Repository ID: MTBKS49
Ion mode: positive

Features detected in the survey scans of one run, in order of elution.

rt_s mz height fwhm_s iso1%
338 125.966 7.4e1 225 -
338 229.139 6.1e1 7 -
338 207.068 3.5e1 11 -
339 551.126 8.8e1 5 41
339 207.157 8.5e1 5 -
339 229.141 5.8e1 5 -
339 373.047 4.7e1 4 -
340 777.325 4.4e1 5 -
340 373.042 3.6e1 5 -
340 621.286 6.7e1 6 42
341 526.219 8.8e1 3 -
341 697.272 8.0e1 4 -
341 621.295 7.9e1 4 -
342 457.205 7.9e1 4 -
342 209.151 4.1e1 2 -
343 810.339 5.2e1 3 -
345 114.960 4.6e1 18 -
346 149.026 4.6e1 5 -
346 130.968 3.6e1 21 -
347 149.022 3.8e1 9 -
347 140.995 1.0e2 17 -
347 439.198 6.6e1 3 -
347 191.144 6.2e1 3 -
347 457.203 4.8e1 2 -
348 177.056 4.6e1 18 -
348 100.960 3.7e1 27 -
349 137.965 7.4e1 120 -
349 551.129 5.3e1 5 -
349 142.989 4.9e1 7 -
349 192.050 9.9e1 4 -
350 241.199 8.6e1 4 20
350 113.965 8.6e1 91 -
350 114.956 4.0e1 5 -
350 133.974 4.7e1 5 -
350 161.096 3.8e1 3 -
351 679.263 5.5e1 5 -
351 119.958 3.5e1 21 -
352 141.958 6.8e1 11 -
352 529.117 5.1e1 4 -
353 335.065 3.6e1 4 -
354 513.052 7.6e1 3 -
354 515.046 4.2e1 3 -
355 186.977 9.4e1 13 -
355 547.145 9.3e1 3 27
355 737.093 7.8e1 4 -
355 591.280 6.1e1 3 61
355 667.262 7.4e1 4 -
355 617.268 7.1e1 4 -
356 573.271 8.6e1 4 -
356 617.258 6.5e1 4 -
356 631.281 6.0e1 4 -
357 140.996 6.7e1 4 -
357 619.278 5.6e1 4 -
357 234.098 4.9e1 5 -
357 335.059 3.8e1 4 -
358 535.042 1.4e2 3 -
358 218.104 1.3e2 4 17
358 292.033 1.0e2 5 21
358 451.078 8.6e1 3 31
358 363.997 3.6e1 3 -
358 202.126 9.8e1 3 -
358 459.127 9.7e1 4 -
358 538.038 9.6e1 3 -
358 550.038 9.4e1 5 -
358 138.129 6.9e1 3 -
358 586.082 5.7e1 5 51
358 371.992 4.8e1 3 -
358 489.132 4.6e1 3 -
358 506.064 4.0e1 4 -
358 447.082 3.5e1 3 -
359 545.060 1.1e2 4 29
359 414.162 6.5e1 4 -
359 552.038 5.9e1 3 -
359 177.053 4.4e1 8 -
359 633.257 3.5e1 3 -
360 543.201 4.3e1 6 -
360 407.088 6.6e1 4 -
362 140.991 1.0e2 10 -
366 186.976 8.1e1 5 -
367 141.960 9.0e1 22 -
369 140.996 8.1e1 10 -
370 142.989 4.7e1 11 -
370 599.127 9.6e1 3 -
371 186.972 9.0e1 6 17
372 100.961 3.5e1 8 -
374 114.959 5.4e1 15 -
375 145.955 1.0e2 113 -
376 178.992 4.9e1 20 -
376 149.936 6.1e1 4 -
377 677.277 5.1e1 6 -
378 189.092 7.3e1 4 -
379 161.097 1.2e2 3 13
379 179.106 1.2e2 4 -
379 408.990 9.8e1 3 -
379 231.974 9.2e1 3 -
379 163.112 8.0e1 3 -
379 207.101 6.5e1 3 -
379 363.101 5.8e1 3 -
379 401.034 5.7e1 4 -
379 565.181 4.9e1 2 -
